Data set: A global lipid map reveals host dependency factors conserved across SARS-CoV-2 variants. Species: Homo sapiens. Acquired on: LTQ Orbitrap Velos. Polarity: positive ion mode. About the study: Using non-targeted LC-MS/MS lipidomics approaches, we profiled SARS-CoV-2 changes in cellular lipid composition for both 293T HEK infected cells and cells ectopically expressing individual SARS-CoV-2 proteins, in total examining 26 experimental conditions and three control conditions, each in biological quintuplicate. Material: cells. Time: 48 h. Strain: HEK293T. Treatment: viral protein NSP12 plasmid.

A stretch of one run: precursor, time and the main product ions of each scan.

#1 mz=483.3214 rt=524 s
268.265 100, 483.320 23, 324.029 8, 330.332 7, 337.868 7, 324.175 6, 341.707 6, 278.065 5, 136.084 5, 104.108 5

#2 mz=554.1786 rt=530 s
537.235 100, 535.573 17, 494.503 17, 469.261 16, 539.700 13, 496.465 10, 492.252 9, 287.806 8, 505.655 8, 474.459 6

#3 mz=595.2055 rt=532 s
577.611 100, 537.313 46, 535.616 40, 534.449 38, 578.579 29, 576.743 23, 513.346 22, 558.389 22, 451.433 20, 542.303 16

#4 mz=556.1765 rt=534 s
537.615 100, 538.616 57, 539.476 57, 495.535 17, 371.296 14, 521.431 12, 525.107 11, 285.321 9, 496.400 9, 310.704 7

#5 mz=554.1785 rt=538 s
537.577 100, 536.494 65, 535.730 21, 494.327 14, 517.592 13, 381.132 11, 291.311 10, 466.658 10, 210.159 10, 511.405 9

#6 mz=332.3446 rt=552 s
136.144 100, 202.992 96, 88.083 93, 257.100 71, 254.016 51, 250.044 49, 240.247 49, 274.207 42, 97.123 35, 244.180 24

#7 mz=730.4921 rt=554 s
601.162 100, 713.598 47, 583.352 46, 545.287 35, 527.381 16, 599.979 13, 489.313 11, 544.477 11, 657.264 11, 601.847 10

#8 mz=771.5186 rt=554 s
530.278 100, 529.235 71, 689.389 46, 711.342 22, 672.118 19, 586.631 17, 740.954 17, 466.530 16, 628.062 15, 536.629 15

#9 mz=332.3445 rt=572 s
254.045 100, 315.268 49, 190.138 36, 258.104 33, 286.343 26, 226.013 24, 290.333 22, 264.008 22, 247.113 21, 210.139 18

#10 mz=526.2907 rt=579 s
465.237 100, 526.290 86, 167.981 24, 430.134 4, 185.990 4, 229.027 3, 504.049 3

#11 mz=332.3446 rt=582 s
313.375 100, 214.185 9, 133.104 7, 272.080 7, 107.083 7, 232.137 6, 246.920 5, 233.188 4, 253.188 3

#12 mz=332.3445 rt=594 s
313.306 100, 314.281 26, 247.060 20, 315.235 12, 275.315 11, 254.039 7, 288.333 5, 192.150 4, 253.042 4, 91.027 3

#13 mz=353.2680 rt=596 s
353.269 100, 128.953 13, 261.963 8, 221.900 6, 348.122 6, 92.111 6, 137.892 5, 143.026 5, 167.036 5

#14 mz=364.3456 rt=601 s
272.280 100, 290.291 69, 346.334 59, 271.308 22, 254.255 21, 345.331 19, 253.271 6

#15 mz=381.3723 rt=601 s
300.866 100, 311.899 79, 181.966 78, 213.781 68, 134.020 67, 90.943 66, 264.252 66, 369.948 63, 100.124 59, 103.943 56

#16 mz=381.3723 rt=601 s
364.307 100, 363.324 33, 346.426 21, 345.395 8, 362.663 6, 321.318 6, 320.701 4, 335.278 4, 269.038 3

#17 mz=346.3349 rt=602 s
272.312 100, 254.288 36, 271.313 25, 290.300 15, 253.275 11, 121.152 9, 328.282 8, 135.092 8, 149.127 6, 270.324 4

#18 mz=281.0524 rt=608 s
281.052 100, 265.021 3, 146.170 1, 245.946 1, 104.993 1, 207.201 1, 183.871 1, 139.829 1, 217.807 1

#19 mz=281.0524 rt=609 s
263.292 100, 221.272 78, 245.224 42, 168.154 24, 179.137 22, 265.175 19, 237.262 14, 206.174 13, 183.200 11, 203.131 9

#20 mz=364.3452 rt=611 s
272.261 100, 290.199 75, 346.339 60, 271.294 21, 254.239 19, 345.366 13, 99.057 5, 253.212 5, 149.979 4

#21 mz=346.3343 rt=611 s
328.312 100, 271.124 62, 290.316 33, 287.140 24, 311.105 21, 122.132 19, 81.086 18, 240.804 18, 193.212 16, 135.099 16

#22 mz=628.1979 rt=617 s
610.555 100, 611.566 92, 415.313 58, 223.128 57, 355.103 52, 371.183 51, 445.154 41, 510.291 25, 567.696 24, 497.349 23

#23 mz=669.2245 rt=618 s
338.405 100, 611.355 98, 587.207 68, 609.302 61, 650.628 48, 323.235 48, 651.557 47, 339.339 46, 545.533 41, 383.443 40

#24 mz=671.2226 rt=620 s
536.474 100, 573.589 86, 586.288 81, 653.632 80, 611.204 75, 652.867 52, 589.172 47, 580.731 31, 225.082 30, 289.089 24

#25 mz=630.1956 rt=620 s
612.656 100, 510.343 40, 373.108 32, 545.067 29, 611.638 22, 372.330 22, 613.517 15, 225.107 14, 377.205 11, 541.500 11

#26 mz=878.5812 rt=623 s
749.252 100, 731.562 44, 693.394 42, 527.427 19, 637.277 17, 843.678 17, 692.591 16, 787.744 14, 605.476 10, 675.437 9

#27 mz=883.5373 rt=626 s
605.369 100, 661.435 42, 662.344 19, 606.397 15, 840.681 9, 865.703 8, 575.289 7, 663.298 6, 631.665 5, 742.505 5

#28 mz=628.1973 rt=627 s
371.125 100, 610.687 86, 611.518 63, 609.826 59, 445.194 48, 510.312 46, 223.114 41, 355.190 37, 543.484 19, 545.971 18

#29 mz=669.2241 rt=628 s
587.128 100, 651.595 51, 609.395 28, 650.653 27, 626.591 26, 339.417 21, 587.853 17, 524.625 17, 387.395 16, 623.715 12

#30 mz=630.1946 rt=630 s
612.667 100, 510.473 23, 545.362 21, 572.416 21, 611.570 20, 613.500 18, 544.699 12, 477.377 12, 264.326 11, 597.696 10

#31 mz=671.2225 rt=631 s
653.526 100, 536.503 75, 573.646 45, 589.351 36, 635.547 33, 611.445 29, 613.324 24, 588.322 23, 479.702 21, 597.702 19

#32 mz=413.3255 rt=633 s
395.422 100, 301.208 66, 269.326 58, 353.392 50, 273.085 37, 396.343 33, 324.125 33, 365.344 32, 345.060 31, 378.258 31

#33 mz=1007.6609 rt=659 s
922.595 100, 925.526 99, 891.353 74, 989.595 62, 949.887 58, 947.499 51, 990.995 47, 689.524 43, 582.416 38, 745.734 36

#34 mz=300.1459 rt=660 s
300.146 100, 268.265 1, 197.816 1

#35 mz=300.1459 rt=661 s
283.217 100, 242.303 48, 258.261 45, 199.144 34, 241.165 33, 155.146 25, 281.250 20, 254.107 18, 162.921 17, 240.187 16

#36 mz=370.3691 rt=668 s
370.369 100, 352.324 3, 106.086 1, 310.310 1, 139.140 1, 343.090 1, 299.704 1, 159.093 1, 327.207 1, 323.965 1

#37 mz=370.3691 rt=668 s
352.389 100, 227.087 94, 353.282 76, 310.298 47, 311.337 16, 309.302 5, 164.162 5, 328.332 5, 232.159 5, 102.138 5

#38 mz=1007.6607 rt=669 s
701.298 100, 947.511 45, 949.574 34, 922.578 34, 845.909 30, 699.947 28, 763.570 24, 629.433 21, 925.456 20, 747.049 19

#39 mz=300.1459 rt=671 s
300.146 100, 100.018 1, 218.766 1, 99.992 1, 112.950 1, 216.211 1, 198.804 1, 297.328 1, 225.064 1

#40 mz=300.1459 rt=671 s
283.273 100, 282.255 88, 268.320 42, 223.190 11, 253.841 11, 111.107 10, 258.254 6, 264.290 6, 123.134 5, 153.002 5

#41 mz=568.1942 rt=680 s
519.252 100, 551.440 86, 550.669 62, 371.177 29, 549.812 27, 404.146 14, 534.531 13, 340.216 13, 509.215 13, 494.444 12

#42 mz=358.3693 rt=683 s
340.378 100, 358.366 79, 339.364 42, 268.247 19, 145.181 7, 313.382 5, 88.079 5, 248.278 3, 242.265 3, 106.016 3

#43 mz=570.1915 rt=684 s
553.424 100, 552.342 86, 488.310 45, 371.203 35, 510.227 32, 485.242 30, 521.185 29, 520.334 24, 528.553 22, 392.213 18

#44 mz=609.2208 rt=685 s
527.197 100, 591.701 83, 592.527 76, 553.376 72, 549.469 55, 541.338 44, 351.332 41, 303.136 37, 573.536 36, 551.699 32

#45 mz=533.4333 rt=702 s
516.332 100, 451.129 84, 475.315 46, 473.420 27, 302.325 25, 419.478 20, 483.304 18, 447.693 16, 375.375 15, 514.402 15

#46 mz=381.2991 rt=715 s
380.352 100, 381.301 61, 381.356 24, 380.312 2, 380.291 2, 381.260 1, 381.239 1, 380.437 1, 380.267 1, 381.211 1

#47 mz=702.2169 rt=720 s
640.516 100, 641.621 61, 685.529 33, 684.698 27, 683.543 26, 429.133 21, 355.032 21, 643.719 15, 672.198 15, 667.313 14

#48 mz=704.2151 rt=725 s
686.374 100, 445.188 96, 619.164 73, 645.565 66, 668.965 65, 378.161 52, 569.347 48, 184.089 40, 447.087 37, 431.174 36

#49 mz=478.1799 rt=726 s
371.052 100, 420.317 47, 461.492 37, 459.510 35, 460.409 21, 440.232 17, 408.178 12, 330.122 11, 193.101 9, 363.280 9

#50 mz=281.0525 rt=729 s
263.308 100, 99.112 21, 264.221 20, 189.241 17, 262.266 15, 135.025 12, 85.039 12, 223.202 12, 111.103 11, 155.161 10

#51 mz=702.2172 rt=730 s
371.151 100, 429.250 68, 297.213 58, 666.856 36, 640.624 35, 665.649 25, 620.332 24, 622.673 23, 445.423 22, 684.445 21

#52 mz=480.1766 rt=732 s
422.440 100, 373.148 93, 408.852 84, 420.337 46, 421.708 44, 462.362 42, 233.962 38, 461.526 37, 469.512 37, 418.656 35

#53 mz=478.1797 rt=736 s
420.369 100, 461.433 55, 459.338 50, 416.288 24, 296.061 24, 442.322 23, 419.453 21, 418.198 18, 421.439 17, 292.213 16

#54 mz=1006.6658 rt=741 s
821.309 100, 765.260 91, 709.288 66, 764.163 20, 731.452 19, 599.450 14, 747.255 13, 653.297 13, 802.860 9, 691.385 8

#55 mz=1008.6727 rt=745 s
823.495 100, 767.342 86, 822.050 82, 766.525 69, 711.204 61, 822.837 57, 748.224 39, 731.549 38, 709.434 36, 710.236 35

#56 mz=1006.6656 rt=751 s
765.394 100, 709.123 67, 821.374 61, 764.408 46, 599.359 27, 731.330 27, 820.530 21, 803.517 18, 747.417 17, 707.631 13

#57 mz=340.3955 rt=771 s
322.399 100, 199.177 35, 323.322 26, 281.222 21, 280.150 12, 169.163 12, 254.983 12, 136.954 12, 187.198 11, 278.258 11

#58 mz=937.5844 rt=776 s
659.431 100, 637.446 58, 661.435 13, 629.413 12, 259.114 5

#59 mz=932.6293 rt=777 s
872.539 100, 243.016 62, 624.096 61, 850.502 56, 913.802 50, 792.469 48, 915.025 46, 874.394 45, 876.737 31, 530.279 28

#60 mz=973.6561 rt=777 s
555.353 100, 955.582 33, 463.205 26, 617.288 24, 886.164 14, 891.523 13, 537.343 10, 635.479 10, 771.860 6, 888.718 6

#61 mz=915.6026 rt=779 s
897.864 100, 856.008 97, 833.846 76, 729.541 61, 516.201 58, 898.741 54, 682.495 45, 775.305 44, 857.533 42, 707.000 38

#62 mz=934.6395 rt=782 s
749.339 100, 731.523 84, 748.382 51, 693.299 48, 527.424 31, 805.444 30, 899.691 21, 852.990 19, 843.518 18, 787.849 17

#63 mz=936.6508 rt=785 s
750.447 100, 751.501 87, 901.598 87, 695.407 63, 659.568 53, 732.540 46, 637.554 38, 749.411 38, 733.465 36, 807.406 31

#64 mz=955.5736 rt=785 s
677.520 100, 899.660 67, 927.688 59, 815.200 31, 663.414 25, 615.529 20, 873.693 17, 925.652 14, 329.346 13, 451.428 11

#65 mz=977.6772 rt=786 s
685.294 100, 918.076 84, 919.333 59, 977.664 56, 903.300 56, 895.013 55, 755.693 53, 581.426 45, 885.522 43, 815.863 41

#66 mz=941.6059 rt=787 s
662.538 100, 661.557 39, 663.532 38, 632.538 11, 631.575 5, 633.572 4

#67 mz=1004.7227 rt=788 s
731.587 100, 944.568 75, 752.609 74, 527.331 55, 919.395 52, 899.681 51, 669.936 47, 693.375 45, 691.735 45, 698.342 42

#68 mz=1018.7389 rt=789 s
958.487 100, 955.725 67, 878.347 28, 903.212 28, 731.463 23, 925.631 23, 497.267 20, 988.673 17, 827.430 17, 1001.831 15

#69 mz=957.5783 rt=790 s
901.803 100, 872.578 38, 679.453 34, 927.843 32, 900.897 31, 449.288 31, 649.484 30, 897.650 28, 301.248 27, 911.839 25

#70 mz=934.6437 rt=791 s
749.208 100, 731.553 39, 899.615 32, 693.314 25, 527.342 13, 675.542 11, 804.999 9, 692.473 8, 747.833 8, 637.414 8

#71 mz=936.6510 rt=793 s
751.517 100, 749.752 93, 901.728 77, 750.499 64, 733.557 59, 732.667 45, 694.773 45, 807.658 34, 789.647 25, 677.548 23

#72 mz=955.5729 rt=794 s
899.594 100, 677.489 33, 843.574 20, 898.703 17, 663.515 8, 695.797 5, 873.960 5, 925.665 5, 900.387 4, 661.600 4

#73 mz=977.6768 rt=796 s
732.491 100, 917.398 90, 717.250 75, 685.464 73, 919.711 65, 909.821 58, 624.014 48, 895.376 37, 860.013 36, 339.245 32

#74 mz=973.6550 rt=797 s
891.371 100, 917.701 90, 955.785 78, 483.304 69, 761.600 63, 915.482 59, 358.666 57, 885.777 57, 757.842 55, 904.155 50

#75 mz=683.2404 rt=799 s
665.666 100, 666.588 76, 600.799 52, 637.564 48, 648.354 38, 597.277 34, 638.798 26, 626.016 25, 580.367 24, 295.307 23

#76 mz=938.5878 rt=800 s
660.483 100, 662.523 71, 659.506 55, 661.450 39, 638.539 22, 637.559 9, 632.557 7, 896.786 6, 629.522 6, 720.587 5

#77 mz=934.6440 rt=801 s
749.513 100, 902.551 45, 692.034 37, 874.611 36, 693.044 36, 748.013 35, 843.919 35, 899.687 33, 731.633 32, 805.232 28

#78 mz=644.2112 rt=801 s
594.922 100, 357.088 50, 373.143 38, 447.176 31, 355.093 31, 371.046 30, 356.117 25, 609.208 18, 372.064 18, 626.554 17

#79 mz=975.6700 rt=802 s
933.169 100, 916.734 97, 915.052 73, 931.839 63, 717.275 57, 841.346 56, 849.163 56, 890.538 46, 853.614 43, 899.599 39

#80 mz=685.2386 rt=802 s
430.077 100, 667.641 86, 429.211 65, 341.109 44, 668.591 34, 459.242 30, 639.490 30, 324.296 26, 570.755 24, 596.441 23

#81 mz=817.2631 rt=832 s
433.276 100, 799.595 60, 505.248 20, 798.690 18, 758.816 16, 757.432 16, 515.313 13, 800.736 13, 283.057 11, 485.352 10

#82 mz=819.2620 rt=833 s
800.638 100, 433.249 66, 801.600 47, 434.295 47, 184.064 45, 784.632 29, 481.252 29, 506.225 25, 435.227 20, 551.638 19

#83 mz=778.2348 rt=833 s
743.230 100, 505.213 52, 281.099 39, 431.222 35, 742.608 35, 357.031 31, 504.144 29, 355.109 29, 447.258 26, 282.069 25

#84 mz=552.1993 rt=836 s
535.539 100, 534.793 85, 527.817 53, 239.203 51, 533.525 26, 475.249 20, 235.206 20, 420.360 18, 296.302 17, 468.356 16

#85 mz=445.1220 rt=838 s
429.056 100, 427.484 18, 341.079 13, 319.199 7, 389.302 6, 363.043 5, 371.063 5, 437.486 5, 436.845 5, 311.252 4

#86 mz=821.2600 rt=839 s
339.410 100, 761.634 54, 385.305 32, 763.511 30, 802.620 30, 762.615 28, 803.644 26, 739.447 24, 311.346 23, 481.563 23

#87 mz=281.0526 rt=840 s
281.052 100, 265.023 2, 234.781 2, 131.073 1, 135.158 1, 162.017 1, 104.993 1, 192.992 1

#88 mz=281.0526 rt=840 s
263.247 100, 264.297 18, 209.219 16, 149.190 9, 199.078 9, 221.239 8, 154.129 7, 220.121 6, 224.122 5, 109.115 4

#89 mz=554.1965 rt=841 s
537.455 100, 268.314 64, 535.730 29, 287.336 23, 536.621 20, 393.790 11, 280.263 11, 494.534 10, 413.007 10, 407.389 8

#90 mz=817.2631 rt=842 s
799.465 100, 505.376 49, 800.672 32, 433.240 20, 487.306 20, 757.439 16, 781.559 12, 734.733 11, 491.553 8, 737.899 8

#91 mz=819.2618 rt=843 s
800.598 100, 481.324 66, 801.639 64, 459.280 32, 784.738 29, 184.085 21, 506.410 20, 433.250 19, 783.530 15, 759.066 11

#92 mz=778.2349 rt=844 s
505.206 100, 759.617 96, 742.696 71, 718.651 67, 696.584 57, 431.136 54, 760.769 45, 371.194 44, 283.043 42, 743.317 40

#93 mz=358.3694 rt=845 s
339.416 100, 106.089 56, 266.282 24, 115.082 12, 295.272 11, 162.138 11, 191.030 11, 245.287 10, 298.368 10, 175.155 7

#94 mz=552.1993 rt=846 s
535.458 100, 534.425 84, 496.434 35, 492.173 26, 418.305 25, 467.208 18, 479.438 13, 448.439 13, 536.170 12, 284.318 12

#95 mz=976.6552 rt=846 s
623.150 100, 679.337 33, 678.609 27, 622.070 26, 457.232 22, 735.169 21, 569.297 19, 513.292 13, 677.667 10, 681.373 8

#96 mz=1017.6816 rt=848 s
911.500 100, 932.456 89, 935.091 66, 893.404 64, 865.327 62, 866.907 59, 957.959 44, 749.621 43, 743.569 43, 733.798 38

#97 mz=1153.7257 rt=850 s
1153.731 100, 1093.640 69, 932.074 42, 599.835 39, 1085.783 36, 1125.069 35, 1043.614 26, 857.672 25, 1071.403 24, 909.523 24

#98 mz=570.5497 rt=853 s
272.251 100, 225.237 54, 553.488 15, 328.330 13, 552.831 9, 135.132 9, 268.310 7, 207.148 5, 121.108 4, 243.170 4

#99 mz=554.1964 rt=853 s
373.199 100, 537.535 87, 268.295 46, 371.187 41, 447.271 37, 536.536 34, 287.325 26, 494.362 22, 372.308 22, 446.465 18

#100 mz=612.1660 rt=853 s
355.071 100, 299.063 89, 223.065 61, 281.053 30, 285.012 13, 297.086 11, 225.045 10, 464.316 6, 179.917 5, 357.072 5

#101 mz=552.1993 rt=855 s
371.015 100, 445.063 49, 534.646 9, 355.122 9, 533.579 8, 221.154 7, 535.490 7, 444.072 6, 496.316 5, 466.975 4

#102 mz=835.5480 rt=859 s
266.005 100, 570.550 30, 168.028 25, 120.967 10, 592.531 5, 272.298 3

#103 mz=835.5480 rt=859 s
265.976 100, 570.563 49, 690.414 21, 737.584 13, 592.591 6, 569.667 3

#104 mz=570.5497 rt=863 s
272.268 100, 225.134 49, 254.209 22, 496.480 14, 328.245 12, 135.077 9, 123.138 8, 149.148 6, 553.461 6, 121.077 5

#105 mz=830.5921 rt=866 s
813.730 100, 645.573 88, 772.647 62, 800.699 53, 812.071 51, 571.728 50, 570.803 44, 745.361 42, 714.281 40, 787.379 35

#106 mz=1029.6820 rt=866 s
968.846 100, 983.621 78, 947.730 74, 752.621 65, 961.652 62, 969.560 56, 941.633 55, 1011.701 50, 944.658 48, 971.579 47

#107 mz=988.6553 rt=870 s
635.082 100, 691.093 55, 469.147 34, 747.144 25, 633.860 19, 581.292 18, 525.190 18, 689.953 18, 563.202 10, 746.087 9

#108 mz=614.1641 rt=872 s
597.142 100, 283.012 30, 299.023 24, 357.084 22, 596.188 21, 281.017 20, 373.105 19, 297.069 19, 282.052 17, 298.181 12

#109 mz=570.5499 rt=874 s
225.179 100, 553.451 75, 371.226 34, 552.725 24, 137.128 20, 149.113 16, 243.304 16, 123.158 16, 496.459 15, 227.212 11

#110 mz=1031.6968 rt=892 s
949.471 100, 947.009 58, 1014.952 55, 910.062 50, 429.364 45, 879.888 43, 407.307 37, 883.861 35, 641.276 33, 390.999 32

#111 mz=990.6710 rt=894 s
637.133 100, 693.172 53, 471.179 31, 583.320 26, 749.214 25, 527.260 16, 635.809 14, 692.179 14, 748.211 10, 563.245 8

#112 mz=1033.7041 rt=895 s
948.732 100, 990.746 63, 815.744 59, 696.610 55, 912.568 44, 879.789 42, 867.612 41, 951.315 37, 1002.746 36, 749.546 34

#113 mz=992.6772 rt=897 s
638.278 100, 694.238 82, 639.225 76, 637.476 67, 695.151 64, 750.434 34, 472.199 34, 693.393 30, 471.220 29, 751.413 28

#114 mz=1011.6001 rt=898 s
953.549 100, 929.446 21, 955.619 16, 733.547 11, 967.352 6, 951.647 5, 662.605 5, 1001.045 5, 979.689 4, 974.745 4

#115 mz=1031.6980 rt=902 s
971.458 100, 933.962 70, 955.551 58, 1000.615 45, 703.451 42, 969.689 41, 413.410 36, 918.636 35, 482.306 33, 963.602 31

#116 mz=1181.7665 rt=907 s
1163.876 100, 903.596 61, 1121.476 59, 1082.699 37, 1099.807 36, 415.191 32, 930.793 32, 1096.440 30, 365.258 28, 611.955 27

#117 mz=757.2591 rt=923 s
207.974 100, 697.607 85, 669.497 39, 549.619 36, 658.503 30, 698.595 28, 670.529 27, 550.605 24, 713.352 22, 739.665 20

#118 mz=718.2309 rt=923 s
431.036 100, 683.262 58, 669.221 41, 430.112 39, 373.151 36, 429.140 34, 435.290 25, 700.516 24, 357.138 21, 668.483 21
